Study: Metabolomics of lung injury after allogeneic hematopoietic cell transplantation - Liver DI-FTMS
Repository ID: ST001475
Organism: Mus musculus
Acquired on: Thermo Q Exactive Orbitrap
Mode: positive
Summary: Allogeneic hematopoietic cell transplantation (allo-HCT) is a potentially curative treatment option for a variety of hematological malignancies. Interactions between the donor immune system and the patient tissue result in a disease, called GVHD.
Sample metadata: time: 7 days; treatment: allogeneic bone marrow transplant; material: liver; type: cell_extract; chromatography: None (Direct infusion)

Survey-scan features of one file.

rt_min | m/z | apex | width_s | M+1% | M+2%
0.96 | 872.770 | 3.1e6 | 38 | - | -
1.05 | 920.876 | 5.4e5 | 59 | - | -
1.22 | 790.596 | 8.9e6 | 118 | - | -
1.22 | 850.766 | 8.3e5 | 38 | - | -
1.22 | 848.770 | 7.9e5 | 65 | - | -
1.22 | 874.863 | 6.1e5 | 70 | - | -
1.22 | 774.574 | 4.9e5 | 70 | - | -
1.31 | 791.604 | 7.9e6 | 22 | - | -
1.31 | 279.159 | 6.1e5 | 43 | - | -
1.49 | 736.576 | 4.2e5 | 59 | - | -
1.49 | 779.573 | 4.1e5 | 32 | - | -
1.58 | 758.570 | 8.3e6 | 43 | - | -
1.58 | 769.557 | 1.5e6 | 65 | - | -
1.58 | 621.578 | 5.6e5 | 118 | - | -
1.58 | 614.554 | 4.4e5 | 70 | - | -
1.67 | 872.770 | 2.8e6 | 27 | - | -
1.67 | 839.618 | 2.7e6 | 183 | - | -
1.67 | 842.627 | 2.2e6 | 48 | - | -
1.67 | 934.832 | 4.9e5 | 43 | - | -
1.76 | 834.601 | 5.9e6 | 81 | - | -
1.76 | 502.360 | 4.7e5 | 134 | - | -
1.76 | 931.826 | 4.2e5 | 48 | - | -
1.85 | 776.639 | 1.4e6 | 145 | - | -
1.85 | 789.584 | 1.0e6 | 70 | - | -
1.85 | 927.810 | 8.7e5 | 59 | - | -
2.03 | 872.770 | 2.9e6 | 48 | - | -
2.03 | 856.792 | 2.1e6 | 102 | - | -
2.03 | 823.644 | 1.4e6 | 194 | - | -
2.03 | 788.580 | 1.0e6 | 75 | - | -
2.03 | 850.767 | 7.9e5 | 75 | - | -
2.03 | 849.651 | 4.9e5 | 129 | - | -
2.03 | 926.816 | 4.8e5 | 86 | - | -
2.12 | 791.600 | 8.6e6 | 102 | - | -
2.12 | 884.819 | 8.3e6 | 65 | - | -
2.12 | 790.614 | 5.9e6 | 113 | - | -
2.12 | 793.624 | 4.5e6 | 38 | - | -
2.12 | 848.768 | 6.7e5 | 43 | - | -
2.12 | 924.799 | 6.5e5 | 108 | 79 | -
2.12 | 850.784 | 5.7e5 | 48 | - | -
2.12 | 856.583 | 4.5e5 | 48 | - | -
2.21 | 791.617 | 4.8e6 | 156 | - | -
2.21 | 910.834 | 2.2e6 | 258 | - | -
2.21 | 899.878 | 1.2e6 | 81 | - | -
2.21 | 776.581 | 4.5e5 | 43 | - | -
2.30 | 842.627 | 2.2e6 | 59 | - | -
2.30 | 744.603 | 5.1e5 | 27 | - | -
2.30 | 755.620 | 4.3e5 | 59 | - | -
2.39 | 773.571 | 4.5e5 | 65 | - | -
2.48 | 793.555 | 4.9e5 | 91 | - | -
2.57 | 850.768 | 8.5e5 | 43 | - | -
2.57 | 792.593 | 6.0e5 | 543 | - | -
2.57 | 919.873 | 5.7e5 | 48 | - | -
2.66 | 884.819 | 8.8e6 | 97 | - | -
2.66 | 793.624 | 4.6e6 | 38 | - | -
2.66 | 769.557 | 1.5e6 | 75 | - | -
2.66 | 788.579 | 1.1e6 | 81 | - | -
2.66 | 928.814 | 8.1e5 | 118 | - | -
2.66 | 922.784 | 5.8e5 | 65 | - | -
2.66 | 874.865 | 4.9e5 | 113 | - | -
2.66 | 921.881 | 4.9e5 | 43 | - | -
2.75 | 758.570 | 8.1e6 | 86 | - | -
2.75 | 856.792 | 2.1e6 | 129 | - | -
2.75 | 786.573 | 9.0e5 | 86 | - | -
2.75 | 927.811 | 8.4e5 | 108 | - | -
2.75 | 934.829 | 5.3e5 | 65 | - | -
2.84 | 304.248 | 4.9e5 | 134 | - | -
3.02 | 790.613 | 5.7e6 | 22 | - | -
3.02 | 789.583 | 9.2e5 | 75 | - | -
3.02 | 820.643 | 5.1e5 | 118 | - | -
3.11 | 791.604 | 7.8e6 | 22 | - | -
3.11 | 922.785 | 5.7e5 | 48 | - | -
3.11 | 741.591 | 5.4e5 | 167 | - | -
3.20 | 850.766 | 7.3e5 | 59 | - | -
3.20 | 926.797 | 6.9e5 | 75 | - | -
3.20 | 742.588 | 4.2e5 | 75 | - | -
3.38 | 797.647 | 4.7e5 | 54 | - | -
3.47 | 791.603 | 8.2e6 | 22 | - | -
3.47 | 915.854 | 1.0e6 | 183 | - | -
3.47 | 924.797 | 6.3e5 | 113 | - | -
3.47 | 830.559 | 4.0e5 | 32 | - | -
3.55 | 842.627 | 2.1e6 | 65 | - | -
3.55 | 742.596 | 5.2e5 | 59 | - | -
3.64 | 792.620 | 4.5e6 | 38 | - | -
3.64 | 841.624 | 2.2e6 | 134 | - | -
3.64 | 316.212 | 4.1e5 | 86 | - | -
3.73 | 786.573 | 9.6e5 | 43 | - | -
3.73 | 929.818 | 6.6e5 | 220 | - | -
3.73 | 850.785 | 5.0e5 | 108 | - | -
3.73 | 739.586 | 4.8e5 | 161 | - | -
3.73 | 500.353 | 4.3e5 | 75 | - | -
3.73 | 826.654 | 4.3e5 | 97 | - | -
3.73 | 856.583 | 4.2e5 | 54 | - | -
4.09 | 925.796 | 1.0e6 | 269 | - | -
4.09 | 929.816 | 6.3e5 | 145 | - | -
4.09 | 926.816 | 4.5e5 | 43 | - | -
4.09 | 822.649 | 4.1e5 | 38 | - | -
4.18 | 884.819 | 9.0e6 | 102 | - | -
4.18 | 790.597 | 8.8e6 | 70 | - | -
4.18 | 790.614 | 6.0e6 | 65 | - | -
4.18 | 792.621 | 4.6e6 | 118 | - | -
4.18 | 872.770 | 3.1e6 | 38 | - | -
4.18 | 842.627 | 2.0e6 | 22 | - | -
4.18 | 850.767 | 7.8e5 | 81 | - | -
4.18 | 615.557 | 5.5e5 | 237 | - | -
4.18 | 934.832 | 4.9e5 | 108 | - | -
4.27 | 786.583 | 8.3e6 | 215 | - | -
4.27 | 788.590 | 8.0e6 | 183 | - | -
4.27 | 840.621 | 2.2e6 | 140 | - | -
4.27 | 920.876 | 5.4e5 | 75 | - | -
4.27 | 767.541 | 5.2e5 | 81 | - | -
4.36 | 758.570 | 8.4e6 | 81 | - | -
4.36 | 834.601 | 6.0e6 | 134 | - | -
4.36 | 787.576 | 1.1e6 | 301 | - | -
4.36 | 803.658 | 4.4e5 | 48 | - | -
4.45 | 790.596 | 9.0e6 | 161 | - | -
4.45 | 790.614 | 6.2e6 | 156 | 80 | -
4.45 | 823.644 | 1.4e6 | 43 | - | -
4.45 | 786.573 | 9.1e5 | 59 | - | -
4.45 | 926.798 | 8.8e5 | 97 | 94 | -
4.45 | 895.758 | 7.6e5 | 151 | - | -
4.54 | 791.600 | 8.8e6 | 188 | - | -
4.54 | 892.847 | 3.2e6 | 140 | 88 | -
4.54 | 872.770 | 2.9e6 | 81 | - | -
4.54 | 842.627 | 2.2e6 | 32 | - | -
4.54 | 848.770 | 7.7e5 | 210 | - | -
4.63 | 915.854 | 1.0e6 | 349 | - | -
4.63 | 874.863 | 4.7e5 | 97 | - | -
4.63 | 849.651 | 4.6e5 | 32 | - | -
4.72 | 793.606 | 5.8e6 | 134 | - | -
4.72 | 841.624 | 2.3e6 | 59 | - | -
4.72 | 843.631 | 2.2e6 | 151 | - | -
4.72 | 788.580 | 1.1e6 | 134 | - | -
4.72 | 789.583 | 1.1e6 | 161 | - | -
4.72 | 927.811 | 9.0e5 | 108 | - | -
4.72 | 850.768 | 8.3e5 | 48 | - | -
4.72 | 869.373 | 5.0e5 | 113 | - | -
4.72 | 930.820 | 4.9e5 | 145 | - | -
4.72 | 826.654 | 3.8e5 | 32 | - | -
4.81 | 793.624 | 4.7e6 | 118 | - | -
4.81 | 769.557 | 1.6e6 | 231 | - | -
4.81 | 741.589 | 5.5e5 | 151 | - | -
4.81 | 850.785 | 5.1e5 | 54 | - | -
4.81 | 926.815 | 5.0e5 | 27 | - | -
4.81 | 744.603 | 4.7e5 | 32 | - | -
4.90 | 924.799 | 6.7e5 | 134 | - | -
4.90 | 796.585 | 4.8e5 | 151 | - | -
4.90 | 790.536 | 4.8e5 | 22 | - | -
4.99 | 884.819 | 8.5e6 | 70 | - | -
4.99 | 173.449 | 8.5e5 | 86 | - | -
4.99 | 793.554 | 5.0e5 | 54 | - | -
5.08 | 899.878 | 1.1e6 | 156 | - | -
5.08 | 745.604 | 5.2e5 | 108 | - | -
5.17 | 789.611 | 9.8e6 | 124 | - | -
5.17 | 789.593 | 8.7e6 | 161 | - | -
5.17 | 834.601 | 5.6e6 | 48 | - | -
5.17 | 807.563 | 5.9e5 | 43 | - | -
5.17 | 931.825 | 5.3e5 | 145 | - | -
5.26 | 799.644 | 2.0e6 | 296 | - | -
5.26 | 927.810 | 9.4e5 | 32 | 84 | -
5.26 | 741.593 | 5.6e5 | 210 | - | -
5.26 | 920.876 | 5.3e5 | 48 | - | -
5.26 | 874.865 | 4.3e5 | 70 | - | -
5.35 | 758.570 | 8.0e6 | 194 | - | -
5.35 | 856.792 | 2.2e6 | 156 | - | -
5.35 | 922.785 | 7.0e5 | 161 | - | -
5.35 | 614.554 | 5.2e5 | 156 | - | -
5.35 | 740.589 | 5.2e5 | 124 | - | -
5.35 | 935.835 | 4.8e5 | 145 | - | -
5.35 | 370.355 | 4.3e5 | 65 | - | -
5.35 | 429.373 | 4.3e5 | 81 | - | -
5.44 | 899.877 | 9.2e5 | 27 | - | -
5.44 | 786.573 | 9.1e5 | 59 | - | -
5.44 | 849.651 | 5.3e5 | 263 | - | -
5.44 | 805.555 | 5.2e5 | 183 | - | -
5.44 | 793.555 | 5.1e5 | 43 | - | -
5.44 | 744.598 | 5.1e5 | 108 | - | -
5.44 | 926.813 | 4.7e5 | 38 | - | -
5.62 | 850.767 | 7.9e5 | 54 | - | -
5.71 | 910.832 | 2.1e6 | 145 | - | -
5.71 | 790.587 | 8.8e5 | 91 | - | -
5.71 | 921.879 | 5.1e5 | 145 | - | -
5.79 | 787.602 | 6.4e6 | 38 | - | -
5.79 | 856.796 | 2.0e6 | 183 | - | -
5.79 | 924.797 | 6.1e5 | 167 | - | -
5.79 | 822.649 | 4.6e5 | 48 | - | -
5.79 | 830.558 | 4.3e5 | 38 | - | -
5.88 | 899.878 | 1.1e6 | 43 | - | -
5.88 | 915.859 | 9.3e5 | 81 | - | -
5.88 | 743.599 | 5.8e5 | 253 | - | -
5.88 | 740.588 | 4.2e5 | 27 | - | -
5.97 | 842.627 | 2.2e6 | 43 | - | -
5.97 | 742.591 | 5.4e5 | 124 | - | -
5.97 | 932.828 | 5.2e5 | 177 | - | -
5.97 | 920.876 | 5.0e5 | 38 | - | -
6.06 | 834.601 | 5.9e6 | 97 | - | -
6.06 | 786.573 | 1.1e6 | 177 | - | -
6.06 | 789.583 | 1.0e6 | 161 | - | -
6.06 | 930.822 | 5.6e5 | 140 | - | -
6.06 | 935.838 | 4.7e5 | 32 | - | -
6.06 | 614.554 | 4.6e5 | 97 | - | -
6.15 | 840.621 | 2.2e6 | 108 | - | -
6.15 | 848.770 | 8.1e5 | 108 | - | -
6.15 | 926.804 | 7.5e5 | 210 | - | -
6.15 | 850.783 | 5.0e5 | 32 | - | -
6.15 | 736.576 | 4.8e5 | 54 | - | -
6.24 | 793.623 | 4.8e6 | 70 | - | -
6.24 | 842.627 | 2.2e6 | 22 | - | -
6.33 | 792.620 | 4.4e6 | 43 | - | -
6.33 | 814.688 | 5.7e5 | 312 | - | -
6.33 | 826.654 | 4.4e5 | 91 | - | -
6.33 | 755.620 | 4.3e5 | 65 | - | -
6.33 | 371.101 | 4.3e5 | 124 | - | -
6.42 | 850.767 | 8.4e5 | 113 | - | -
6.42 | 920.876 | 5.2e5 | 65 | - | -
6.42 | 773.571 | 4.0e5 | 48 | - | -
6.51 | 745.603 | 5.4e5 | 151 | - | -
6.60 | 899.878 | 1.2e6 | 54 | - | -
6.60 | 874.865 | 5.1e5 | 65 | - | -
6.60 | 926.817 | 4.7e5 | 38 | - | -
6.60 | 840.592 | 4.2e5 | 124 | - | -
6.60 | 767.541 | 4.2e5 | 102 | - | -
6.69 | 843.631 | 2.1e6 | 215 | - | -
6.69 | 855.791 | 2.1e6 | 339 | - | -
6.69 | 928.814 | 6.1e5 | 124 | - | -
6.69 | 793.552 | 5.5e5 | 65 | - | -
6.69 | 740.588 | 5.3e5 | 70 | - | -
6.69 | 821.646 | 4.7e5 | 27 | - | -
6.69 | 904.824 | 4.7e5 | 65 | - | -
6.69 | 803.658 | 4.2e5 | 59 | - | -
6.78 | 789.610 | 8.9e6 | 32 | - | -
6.78 | 884.819 | 8.8e6 | 145 | - | -
6.78 | 788.590 | 8.0e6 | 194 | - | -
6.78 | 793.607 | 5.9e6 | 145 | - | -
6.78 | 872.770 | 3.0e6 | 97 | - | -
6.78 | 841.624 | 2.3e6 | 183 | - | -
6.78 | 842.627 | 2.2e6 | 70 | - | -
6.78 | 926.799 | 7.2e5 | 59 | - | -
6.78 | 850.785 | 5.6e5 | 81 | - | -
6.87 | 790.587 | 9.3e5 | 124 | - | -
6.87 | 922.785 | 6.4e5 | 38 | - | -
6.87 | 933.831 | 5.2e5 | 140 | - | -
6.87 | 739.586 | 5.0e5 | 108 | - | -
6.87 | 935.836 | 4.5e5 | 38 | - | -
6.87 | 527.381 | 4.0e5 | 124 | - | -
6.96 | 815.589 | 4.2e5 | 43 | - | -
7.05 | 788.580 | 1.0e6 | 54 | - | -
7.05 | 926.811 | 4.8e5 | 118 | - | -
7.05 | 501.357 | 4.5e5 | 54 | - | -
7.14 | 789.611 | 8.9e6 | 113 | 62 | -
7.14 | 790.596 | 8.4e6 | 102 | - | -
7.14 | 910.832 | 2.0e6 | 151 | - | -
7.14 | 895.757 | 7.3e5 | 97 | - | -
7.14 | 931.814 | 4.9e5 | 22 | - | -
7.14 | 502.360 | 4.5e5 | 22 | - | -
7.14 | 936.842 | 4.4e5 | 32 | - | -
7.23 | 855.791 | 1.8e6 | 124 | - | -
7.23 | 922.784 | 5.7e5 | 54 | - | -
7.23 | 793.554 | 5.3e5 | 172 | - | -
7.23 | 371.101 | 4.7e5 | 38 | - | -
7.23 | 741.584 | 4.1e5 | 27 | - | -
7.23 | 637.551 | 4.1e5 | 43 | - | -
7.32 | 829.555 | 6.4e5 | 419 | - | -
7.50 | 872.770 | 3.1e6 | 70 | - | -
7.59 | 834.601 | 5.7e6 | 43 | - | -
7.59 | 926.798 | 7.8e5 | 38 | - | -
7.59 | 935.835 | 4.0e5 | 27 | - | -
7.68 | 791.600 | 8.1e6 | 97 | - | -
7.68 | 173.449 | 7.8e5 | 65 | - | -
7.68 | 930.823 | 5.9e5 | 97 | 78 | -
7.77 | 884.819 | 8.7e6 | 102 | - | -
7.77 | 899.878 | 1.1e6 | 86 | - | -
7.77 | 805.555 | 5.7e5 | 108 | - | -
7.77 | 934.833 | 5.0e5 | 140 | 82 | -
7.77 | 502.360 | 4.8e5 | 48 | - | -
7.86 | 842.627 | 2.1e6 | 48 | - | -
7.86 | 788.580 | 1.0e6 | 81 | - | -
7.86 | 740.589 | 5.1e5 | 65 | - | -
7.86 | 819.640 | 5.0e5 | 97 | - | -
7.86 | 736.576 | 4.2e5 | 43 | - | -
7.86 | 927.820 | 4.1e5 | 27 | - | -
8.04 | 807.573 | 5.4e6 | 32 | - | -
8.04 | 850.785 | 5.6e5 | 113 | - | -
8.04 | 797.647 | 5.2e5 | 97 | - | -
8.04 | 922.785 | 5.1e5 | 75 | - | -
8.12 | 304.248 | 5.1e5 | 215 | - | -
8.12 | 934.830 | 4.4e5 | 113 | - | -
8.21 | 840.621 | 2.1e6 | 54 | - | -
8.30 | 793.624 | 4.7e6 | 156 | - | -
8.30 | 855.793 | 1.7e6 | 43 | - | -
8.30 | 915.854 | 1.0e6 | 134 | - | -
8.30 | 371.101 | 5.1e5 | 54 | - | -
8.30 | 920.877 | 5.0e5 | 70 | - | -
8.30 | 926.815 | 4.6e5 | 108 | - | -
8.30 | 929.826 | 4.5e5 | 91 | - | -
8.30 | 614.554 | 4.2e5 | 59 | - | -
8.39 | 848.770 | 7.8e5 | 81 | - | -
8.39 | 664.457 | 5.7e5 | 65 | - | -
8.39 | 376.259 | 4.1e5 | 54 | - | -
8.48 | 924.799 | 6.2e5 | 210 | - | -
8.48 | 637.551 | 4.8e5 | 43 | - | -
8.57 | 755.620 | 4.4e5 | 38 | - | -
8.66 | 857.804 | 2.3e6 | 22 | - | -
8.66 | 850.767 | 8.3e5 | 38 | - | -
8.75 | 742.596 | 5.2e5 | 145 | - | -
8.75 | 932.828 | 5.0e5 | 91 | - | -
8.75 | 930.819 | 4.9e5 | 86 | - | -
8.84 | 789.597 | 8.6e6 | 22 | - | -
8.84 | 758.570 | 7.9e6 | 75 | - | -
8.84 | 788.590 | 7.7e6 | 91 | - | -
8.84 | 787.604 | 6.6e6 | 194 | - | -
8.84 | 872.770 | 2.7e6 | 32 | - | -
8.84 | 842.627 | 2.1e6 | 54 | - | -
8.84 | 740.587 | 4.9e5 | 65 | - | -
8.84 | 773.570 | 4.6e5 | 38 | - | -
8.93 | 855.786 | 1.9e6 | 177 | - | -
8.93 | 874.865 | 5.4e5 | 91 | - | -
8.93 | 936.842 | 4.8e5 | 48 | - | -
8.93 | 667.571 | 4.0e5 | 81 | - | -
9.02 | 892.854 | 2.8e6 | 54 | - | -
9.02 | 933.831 | 4.7e5 | 54 | - | -
9.20 | 786.583 | 7.8e6 | 177 | - | -
9.20 | 926.815 | 6.0e5 | 75 | - | -
9.29 | 926.799 | 8.5e5 | 124 | - | -
9.29 | 826.654 | 4.0e5 | 48 | - | -
9.38 | 789.610 | 8.8e6 | 22 | - | -
9.38 | 846.755 | 4.6e5 | 48 | - | -
9.47 | 899.878 | 1.1e6 | 43 | - | -
9.56 | 790.587 | 1.0e6 | 140 | - | -
9.56 | 920.875 | 4.5e5 | 54 | - | -
9.56 | 615.557 | 4.4e5 | 102 | - | -
9.56 | 501.357 | 4.0e5 | 65 | - | -
9.65 | 789.597 | 8.3e6 | 22 | - | -
9.65 | 841.624 | 2.1e6 | 22 | - | -
9.74 | 895.758 | 6.9e5 | 108 | - | -
9.83 | 857.805 | 2.0e6 | 27 | - | -
9.92 | 786.573 | 9.1e5 | 59 | - | -
10.19 | 789.597 | 8.5e6 | 22 | - | -
10.19 | 834.601 | 5.8e6 | 140 | - | -
